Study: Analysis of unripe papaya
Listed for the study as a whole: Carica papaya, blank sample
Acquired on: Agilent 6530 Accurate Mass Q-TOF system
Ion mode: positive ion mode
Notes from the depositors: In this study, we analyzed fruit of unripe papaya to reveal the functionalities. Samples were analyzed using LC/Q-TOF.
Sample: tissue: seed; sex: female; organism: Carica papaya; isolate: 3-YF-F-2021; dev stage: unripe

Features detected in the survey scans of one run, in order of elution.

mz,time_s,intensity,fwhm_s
452.331,2148,1.3e3,3
304.295,2149,1.2e3,3
239.129,2149,3.6e3,1
493.350,2149,2.1e3,5
488.564,2149,2.1e3,2
441.302,2149,2.0e3,27
155.150,2150,1.2e3,8
427.308,2150,1.2e3,2
503.407,2151,1.3e3,6
341.394,2152,1.6e3,4
328.255,2152,1.6e3,4
452.324,2152,1.6e3,10
449.331,2152,1.2e3,4
112.038,2152,1.1e3,3
740.629,2153,1.2e3,10
172.097,2153,2.4e3,13
226.179,2153,1.8e3,11
115.081,2153,1.3e3,2
144.980,2153,1.3e3,1
193.143,2153,1.2e3,12
440.355,2153,1.2e3,8
117.091,2153,1.2e3,14
629.375,2154,2.2e3,38
228.194,2154,2.9e3,56
278.209,2155,2.4e3,6
529.415,2155,1.7e3,24
244.188,2155,1.3e3,6
115.084,2155,1.5e3,15
279.207,2155,1.2e3,3
328.258,2156,1.3e3,2
205.084,2156,1.2e3,18
659.521,2156,2.0e3,11
444.391,2156,1.4e3,8
660.504,2156,1.1e3,1
516.419,2156,1.6e3,22
427.373,2156,2.4e3,2
392.286,2156,2.0e3,57
230.246,2156,1.6e3,13
405.298,2157,1.3e3,9
130.050,2157,1.8e3,19
317.264,2158,1.5e3,1
127.109,2158,1.3e3,6
457.272,2158,1.2e3,1
477.364,2159,1.8e3,23
427.369,2159,2.2e3,14
341.395,2159,1.2e3,2
441.309,2159,1.6e3,9
449.330,2160,1.2e3,6
493.348,2160,2.6e3,6
317.265,2160,1.6e3,5
629.472,2160,1.2e3,2
334.293,2161,1.2e3,7
155.146,2161,1.2e3,1
427.306,2162,1.2e3,2
450.354,2162,1.7e3,15
452.318,2162,1.5e3,1
172.095,2164,2.2e3,3
604.417,2164,1.2e3,4
112.086,2165,1.6e3,52
328.259,2165,1.2e3,3
686.198,2165,1.6e3,11
161.058,2165,1.2e3,9
283.276,2165,1.2e3,9
172.094,2166,1.8e3,2
441.308,2167,1.5e3,1
427.367,2167,1.8e3,1
450.353,2168,1.9e3,22
403.230,2168,1.5e3,12
205.082,2168,1.3e3,2
71.085,2168,1.1e3,30
207.158,2168,1.2e3,7
663.453,2168,1.2e3,18
540.442,2168,1.2e3,14
509.321,2169,2.6e3,22
270.277,2169,1.8e3,6
449.328,2169,1.4e3,11
528.407,2169,1.2e3,23
427.371,2170,2.2e3,2
441.302,2170,1.9e3,3
427.306,2170,1.2e3,4
107.069,2170,1.2e3,3
452.385,2170,2.6e3,7
452.319,2171,1.6e3,8
275.162,2171,2.0e3,42
493.349,2171,2.5e3,18
672.523,2171,1.4e3,12
668.614,2172,2.7e3,20
441.296,2172,2.1e3,1
522.593,2172,2.0e3,14
422.326,2172,1.2e3,6
496.416,2172,1.8e3,22
103.955,2172,1.3e3,27
484.380,2172,1.2e3,11
130.048,2173,1.3e3,2
341.393,2173,1.1e3,28
115.083,2174,1.3e3,1
441.301,2174,1.8e3,5
669.615,2174,1.7e3,15
629.476,2175,1.3e3,5
364.342,2176,2.3e3,3
